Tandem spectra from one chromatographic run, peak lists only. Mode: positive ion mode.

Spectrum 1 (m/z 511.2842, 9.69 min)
strong (>30%): 142.9389 160.9503 511.2839
medium (5-30%): 216.9215 254.2419 157.1244 144.9315 509.4333 509.5299 187.0339 248.1641 213.0894 177.1138 469.3706 183.0436 255.2475 282.2813 342.9777 345.2274 203.0362 226.9475 353.8090

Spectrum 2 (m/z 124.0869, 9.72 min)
strong (>30%): 124.0878
medium (5-30%): 83.0629

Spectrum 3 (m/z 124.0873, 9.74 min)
strong (>30%): 124.0879
medium (5-30%): 123.0910 123.9645 124.0379 123.9822 123.0482

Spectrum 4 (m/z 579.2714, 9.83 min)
strong (>30%): 164.9223 115.1150 572.3898 557.5082
medium (5-30%): 211.9223 142.9438 469.0040 210.9216 576.6046 164.8840 576.2878 140.9011 540.9822 116.0721 336.8352 243.2072 469.3145 311.2058 485.3427 515.0741 544.3363 198.8582

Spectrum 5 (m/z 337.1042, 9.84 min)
strong (>30%): 337.1073
medium (5-30%): 101.0601 335.1889 202.9879 219.0492 225.2227 186.1063 238.1313 302.8141 190.8883

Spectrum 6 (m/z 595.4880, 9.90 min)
strong (>30%): 595.4913
medium (5-30%): 158.9168 326.3049 90.9757 206.8908 593.5123 421.8216 292.1494 592.4785 80.9475 358.7784 311.3112 527.2899 539.4269 593.4338 226.9475 526.9058 457.3294 286.8568 479.2155 556.4272

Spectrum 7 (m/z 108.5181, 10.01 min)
strong (>30%): 98.0129 86.0049 90.9459 89.9629 98.9606
medium (5-30%): 79.0166

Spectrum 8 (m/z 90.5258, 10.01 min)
strong (>30%): 88.0227 79.0161 81.0135

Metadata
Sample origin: Homo sapiens
Acquired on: maXis
Preparation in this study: Swabs extracted in 50:50 ethanol-water, dried and resuspended with internal standards; UPLC C18 reverse phase, Maxis Impact II QTOF, positive ESI, data-dependent MS/MS.
Clinical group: healthy
Time: Week 7
Method: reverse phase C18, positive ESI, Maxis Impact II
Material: skin swab, armpit
Study: Lululemon clothes study
Repository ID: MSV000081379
